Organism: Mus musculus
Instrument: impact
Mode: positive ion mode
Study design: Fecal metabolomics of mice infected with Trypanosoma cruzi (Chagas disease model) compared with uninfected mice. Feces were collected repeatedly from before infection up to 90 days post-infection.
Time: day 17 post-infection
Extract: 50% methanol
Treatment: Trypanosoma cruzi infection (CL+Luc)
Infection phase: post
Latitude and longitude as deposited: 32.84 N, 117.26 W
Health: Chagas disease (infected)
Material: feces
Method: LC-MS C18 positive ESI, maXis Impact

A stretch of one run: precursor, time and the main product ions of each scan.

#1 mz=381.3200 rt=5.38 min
peakList = [
    (135.085,20),
    (151.080,60),
    (163.080,52),
    (247.208,14),
    (275.204,41),
    (292.229,30),
    (346.277,100),
    (347.280,18),
    (363.303,100),
    (364.306,22)
]

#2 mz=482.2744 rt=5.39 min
peakList = [
    (86.102,19),
    (158.101,41),
    (169.138,20),
    (176.111,100),
    (188.148,40),
    (245.168,26),
    (289.195,96),
    (290.198,23),
    (335.192,62),
    (353.203,49)
]

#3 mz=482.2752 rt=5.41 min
peakList = [
    (86.102,19),
    (158.101,31),
    (169.138,20),
    (176.111,87),
    (188.147,31),
    (289.194,70),
    (317.184,25),
    (335.193,100),
    (336.195,18),
    (353.202,80)
]

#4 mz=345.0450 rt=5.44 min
peakList = [
    (93.075,12),
    (95.090,14),
    (121.107,11),
    (240.236,56),
    (241.046,83),
    (241.240,9),
    (258.007,56),
    (299.034,100),
    (300.035,15),
    (301.036,9)
]

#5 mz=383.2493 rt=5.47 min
peakList = [
    (81.076,19),
    (149.101,16),
    (151.080,20),
    (163.079,23),
    (275.202,30),
    (292.230,18),
    (346.278,59),
    (350.308,100),
    (363.303,43),
    (367.335,48)
]

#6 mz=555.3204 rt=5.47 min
peakList = [
    (85.034,80),
    (122.032,27),
    (130.091,50),
    (144.106,55),
    (164.041,28),
    (183.069,23),
    (189.167,35),
    (203.183,29),
    (274.114,34),
    (333.208,100)
]

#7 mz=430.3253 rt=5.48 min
peakList = [
    (85.035,44),
    (147.122,18),
    (159.122,24),
    (161.137,21),
    (287.223,39),
    (325.239,20),
    (356.269,22),
    (395.295,18),
    (413.308,31),
    (430.319,100)
]

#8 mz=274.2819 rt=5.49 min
peakList = [
    (70.071,17),
    (88.081,63),
    (102.096,22),
    (105.075,5),
    (106.091,63),
    (119.090,5),
    (212.241,7),
    (230.249,22),
    (256.267,100),
    (257.269,21)
]

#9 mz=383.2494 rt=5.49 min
peakList = [
    (121.104,36),
    (145.108,29),
    (149.101,34),
    (151.082,44),
    (292.229,30),
    (346.275,71),
    (350.306,47),
    (363.303,100),
    (367.335,30),
    (381.225,33)
]

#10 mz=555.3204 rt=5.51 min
peakList = [
    (85.034,88),
    (119.090,30),
    (122.032,26),
    (130.090,54),
    (131.075,100),
    (144.106,53),
    (183.070,30),
    (274.115,25),
    (333.208,80),
    (455.312,50)
]

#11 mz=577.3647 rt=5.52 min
peakList = [
    (131.075,1),
    (176.110,1),
    (263.141,1),
    (289.193,3),
    (317.190,1),
    (505.236,1),
    (505.336,32),
    (506.339,9),
    (507.345,1),
    (577.356,100)
]

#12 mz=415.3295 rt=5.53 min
peakList = [
    (85.034,38),
    (145.105,35),
    (147.121,36),
    (159.121,34),
    (161.137,32),
    (213.166,31),
    (227.185,31),
    (397.314,100),
    (398.317,32),
    (413.310,29)
]

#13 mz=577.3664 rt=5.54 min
peakList = [
    (447.293,1),
    (505.336,100),
    (506.339,26),
    (507.341,4)
]

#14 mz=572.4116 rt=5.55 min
peakList = [
    (103.081,14),
    (117.096,6),
    (131.075,100),
    (132.078,9),
    (175.136,8),
    (189.116,9),
    (247.156,3),
    (489.292,2),
    (505.336,65),
    (555.378,2)
]

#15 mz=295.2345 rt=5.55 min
peakList = [
    (123.049,100),
    (124.052,10),
    (133.106,5),
    (135.122,4),
    (145.075,5),
    (154.079,7),
    (174.096,7),
    (203.115,17),
    (232.137,5),
    (277.184,7)
]

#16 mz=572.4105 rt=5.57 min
peakList = [
    (103.081,19),
    (117.096,6),
    (131.075,100),
    (132.078,8),
    (175.137,4),
    (189.117,10),
    (233.180,2),
    (247.159,2),
    (305.199,2),
    (505.336,74)
]

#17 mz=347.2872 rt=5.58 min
peakList = [
    (81.075,48),
    (93.076,32),
    (95.090,81),
    (107.091,40),
    (109.106,88),
    (121.107,61),
    (123.122,36),
    (135.121,45),
    (261.224,60),
    (279.235,100)
]

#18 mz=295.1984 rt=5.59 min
peakList = [
    (123.049,100),
    (123.121,5),
    (124.052,7),
    (149.063,5),
    (153.075,7),
    (154.080,7),
    (163.083,6),
    (174.094,15),
    (203.116,14),
    (277.180,6)
]

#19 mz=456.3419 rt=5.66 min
peakList = [
    (85.034,100),
    (121.106,41),
    (135.121,43),
    (144.107,36),
    (149.101,52),
    (149.137,20),
    (259.209,22),
    (277.219,88),
    (361.241,22),
    (379.250,27)
]

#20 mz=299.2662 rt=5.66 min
peakList = [
    (81.075,54),
    (83.091,59),
    (95.091,100),
    (107.091,46),
    (109.105,43),
    (119.091,52),
    (121.106,38),
    (133.106,71),
    (135.122,42),
    (147.121,47)
]

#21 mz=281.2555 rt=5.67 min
peakList = [
    (81.076,72),
    (83.091,49),
    (93.076,38),
    (95.091,100),
    (97.106,44),
    (109.105,60),
    (121.106,40),
    (133.106,54),
    (135.121,38),
    (147.121,50)
]

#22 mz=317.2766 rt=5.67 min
peakList = [
    (81.075,65),
    (83.091,59),
    (95.091,100),
    (97.106,62),
    (109.106,82),
    (121.106,69),
    (133.105,57),
    (135.121,56),
    (147.121,51),
    (149.137,49)
]

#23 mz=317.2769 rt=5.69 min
peakList = [
    (81.076,57),
    (83.091,58),
    (95.091,100),
    (97.106,58),
    (109.106,63),
    (119.091,47),
    (121.106,76),
    (133.106,63),
    (135.121,56),
    (147.121,55)
]

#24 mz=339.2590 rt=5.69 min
peakList = [
    (107.090,15),
    (123.120,8),
    (131.091,10),
    (133.104,13),
    (147.119,12),
    (196.136,9),
    (228.053,100),
    (229.057,8),
    (282.031,27),
    (337.210,11)
]

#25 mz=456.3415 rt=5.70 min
peakList = [
    (85.034,100),
    (121.106,29),
    (135.121,56),
    (144.106,27),
    (147.122,27),
    (149.100,56),
    (149.138,24),
    (189.131,24),
    (277.219,69),
    (379.249,25)
]

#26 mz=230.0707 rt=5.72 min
peakList = [
    (130.032,14),
    (158.065,42),
    (169.057,35),
    (170.062,9),
    (174.039,17),
    (197.089,7),
    (202.036,91),
    (203.037,7),
    (215.044,9),
    (230.068,100)
]

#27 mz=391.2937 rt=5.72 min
peakList = [
    (133.106,36),
    (147.121,61),
    (159.122,51),
    (161.137,57),
    (215.184,56),
    (309.261,52),
    (327.271,73),
    (337.256,40),
    (355.266,100),
    (373.276,42)
]

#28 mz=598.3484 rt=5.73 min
peakList = [
    (146.065,27),
    (162.059,100),
    (163.062,11),
    (190.054,52),
    (191.058,8),
    (208.064,69),
    (209.068,9),
    (337.258,10),
    (355.267,9),
    (462.271,15)
]

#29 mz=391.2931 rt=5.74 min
peakList = [
    (133.106,27),
    (145.105,26),
    (147.121,38),
    (159.121,61),
    (161.137,33),
    (199.153,27),
    (327.272,30),
    (337.255,30),
    (355.265,100),
    (373.274,29)
]

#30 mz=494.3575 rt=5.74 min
peakList = [
    (85.034,51),
    (123.049,83),
    (124.052,7),
    (144.107,17),
    (305.251,26),
    (306.254,8),
    (333.246,100),
    (334.248,26),
    (435.277,22),
    (436.280,8)
]

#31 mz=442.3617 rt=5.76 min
peakList = [
    (85.034,55),
    (95.091,5),
    (121.106,4),
    (133.106,3),
    (144.107,11),
    (147.122,3),
    (149.101,6),
    (249.189,3),
    (263.241,3),
    (442.355,100)
]

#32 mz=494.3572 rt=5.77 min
peakList = [
    (85.034,44),
    (123.049,82),
    (124.053,6),
    (144.107,14),
    (163.080,5),
    (305.251,20),
    (333.245,100),
    (334.248,25),
    (435.276,21),
    (436.279,7)
]

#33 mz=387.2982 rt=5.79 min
peakList = [
    (119.091,40),
    (133.106,56),
    (135.122,40),
    (145.105,39),
    (147.121,73),
    (159.121,100),
    (161.137,73),
    (173.138,46),
    (213.167,40),
    (369.282,84)
]

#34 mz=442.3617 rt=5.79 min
peakList = [
    (85.034,100),
    (95.090,9),
    (107.091,6),
    (109.106,11),
    (121.107,8),
    (135.122,8),
    (144.107,19),
    (149.100,20),
    (189.132,12),
    (263.240,6)
]

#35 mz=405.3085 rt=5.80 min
peakList = [
    (119.091,37),
    (133.106,36),
    (135.121,38),
    (147.121,69),
    (159.122,86),
    (161.137,77),
    (173.137,40),
    (177.132,35),
    (213.169,35),
    (369.282,100)
]

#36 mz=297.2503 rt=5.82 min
peakList = [
    (81.076,61),
    (93.075,44),
    (95.091,100),
    (107.091,52),
    (109.106,59),
    (121.106,62),
    (133.106,34),
    (135.121,52),
    (261.224,40),
    (279.236,37)
]

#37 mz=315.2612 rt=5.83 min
peakList = [
    (81.076,77),
    (93.075,43),
    (95.091,100),
    (107.091,36),
    (109.106,82),
    (121.106,56),
    (123.121,34),
    (135.121,46),
    (261.226,36),
    (279.235,41)
]

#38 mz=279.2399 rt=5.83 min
peakList = [
    (79.060,31),
    (81.076,76),
    (93.075,47),
    (95.091,100),
    (105.076,35),
    (107.091,44),
    (109.107,48),
    (121.106,44),
    (133.106,36),
    (135.122,39)
]

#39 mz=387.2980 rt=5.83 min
peakList = [
    (119.090,46),
    (133.106,44),
    (135.122,59),
    (145.106,47),
    (147.122,69),
    (159.121,100),
    (161.137,78),
    (173.136,44),
    (337.257,42),
    (369.282,77)
]

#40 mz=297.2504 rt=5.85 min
peakList = [
    (81.076,58),
    (93.075,42),
    (95.091,100),
    (107.091,30),
    (109.106,54),
    (119.091,28),
    (121.107,36),
    (133.106,27),
    (135.121,35),
    (279.234,24)
]

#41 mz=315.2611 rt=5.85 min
peakList = [
    (81.076,72),
    (93.075,43),
    (95.091,100),
    (107.091,40),
    (109.106,77),
    (121.106,60),
    (123.121,32),
    (135.122,42),
    (261.225,32),
    (279.236,38)
]

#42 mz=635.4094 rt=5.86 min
peakList = [
    (131.074,4),
    (337.238,7),
    (563.379,100),
    (564.381,30),
    (565.385,6)
]

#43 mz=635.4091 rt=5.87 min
peakList = [
    (131.075,1),
    (337.236,1),
    (563.379,17),
    (564.382,5),
    (565.386,1),
    (635.400,100)
]

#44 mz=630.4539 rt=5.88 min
peakList = [
    (103.081,17),
    (117.097,9),
    (131.076,100),
    (132.079,6),
    (175.139,3),
    (189.117,10),
    (247.158,5),
    (279.237,3),
    (305.198,2),
    (563.380,35)
]

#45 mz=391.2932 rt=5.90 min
peakList = [
    (145.106,60),
    (149.137,24),
    (199.152,23),
    (201.167,19),
    (213.168,17),
    (215.183,20),
    (309.261,100),
    (310.265,23),
    (337.255,22),
    (355.266,56)
]

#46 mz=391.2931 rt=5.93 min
peakList = [
    (145.105,60),
    (147.121,20),
    (149.137,23),
    (199.152,20),
    (213.168,19),
    (215.183,22),
    (309.261,100),
    (310.263,23),
    (337.255,22),
    (355.266,56)
]

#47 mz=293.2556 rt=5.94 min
peakList = [
    (67.061,20),
    (79.059,23),
    (81.076,58),
    (93.074,25),
    (95.091,100),
    (107.090,29),
    (109.106,39),
    (123.122,19),
    (131.089,20),
    (135.121,31)
]

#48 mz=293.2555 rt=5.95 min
peakList = [
    (67.061,27),
    (79.060,34),
    (81.076,100),
    (93.074,35),
    (95.091,97),
    (107.091,23),
    (109.107,46),
    (121.106,36),
    (135.121,25),
    (173.135,24)
]

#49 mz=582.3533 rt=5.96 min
peakList = [
    (128.053,2),
    (146.065,100),
    (147.068,9),
    (174.060,52),
    (175.062,7),
    (192.069,64),
    (193.073,9),
    (337.252,5),
    (355.266,8),
    (356.269,2)
]

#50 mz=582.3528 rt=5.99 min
peakList = [
    (127.089,4),
    (146.064,100),
    (147.068,10),
    (155.087,4),
    (174.059,51),
    (175.062,8),
    (192.069,65),
    (193.070,8),
    (337.259,6),
    (355.268,11)
]

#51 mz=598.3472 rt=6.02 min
peakList = [
    (146.065,35),
    (162.059,100),
    (163.062,11),
    (190.054,56),
    (191.058,8),
    (208.064,93),
    (209.068,12),
    (337.253,6),
    (355.266,67),
    (356.269,18)
]

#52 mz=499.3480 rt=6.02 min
peakList = [
    (109.105,3),
    (119.091,3),
    (289.196,4),
    (335.191,3),
    (353.204,3),
    (367.220,8),
    (368.220,4),
    (377.206,3),
    (497.322,12),
    (499.341,100)
]

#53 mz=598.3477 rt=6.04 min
peakList = [
    (146.064,81),
    (147.068,9),
    (162.059,100),
    (163.063,11),
    (190.054,74),
    (191.057,10),
    (208.064,100),
    (209.067,13),
    (355.267,95),
    (356.268,31)
]

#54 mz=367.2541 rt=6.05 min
peakList = [
    (85.034,100),
    (135.120,63),
    (147.120,42),
    (149.134,40),
    (159.117,41),
    (175.152,39),
    (185.135,39),
    (349.233,50),
    (355.268,52),
    (365.230,48)
]

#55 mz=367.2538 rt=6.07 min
peakList = [
    (85.034,100),
    (144.106,25),
    (191.187,18),
    (203.186,19),
    (282.032,23),
    (349.240,22),
    (350.305,57),
    (351.311,18),
    (355.267,28),
    (365.232,23)
]

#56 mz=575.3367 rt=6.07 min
peakList = [
    (172.119,11),
    (206.105,11),
    (229.159,13),
    (271.184,100),
    (272.188,22),
    (299.178,50),
    (300.182,12),
    (319.188,33),
    (347.181,11),
    (412.262,15)
]

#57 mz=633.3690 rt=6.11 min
peakList = [
    (85.034,11),
    (130.092,10),
    (131.089,7),
    (144.107,9),
    (274.112,5),
    (411.251,6),
    (456.312,4),
    (563.379,16),
    (564.378,5),
    (633.359,100)
]

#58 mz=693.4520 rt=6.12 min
peakList = [
    (131.076,10),
    (132.079,5),
    (305.214,5),
    (365.235,5),
    (367.243,5),
    (621.419,100),
    (622.424,33),
    (623.428,8)
]

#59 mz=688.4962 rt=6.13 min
peakList = [
    (103.081,13),
    (117.096,10),
    (131.075,100),
    (132.079,9),
    (175.138,8),
    (189.118,9),
    (233.178,3),
    (247.158,7),
    (305.200,3),
    (621.421,25)
]

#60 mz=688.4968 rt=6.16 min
peakList = [
    (103.081,15),
    (117.097,8),
    (131.075,100),
    (132.078,8),
    (171.106,2),
    (175.137,11),
    (189.116,15),
    (247.160,6),
    (379.246,2),
    (621.422,22)
]
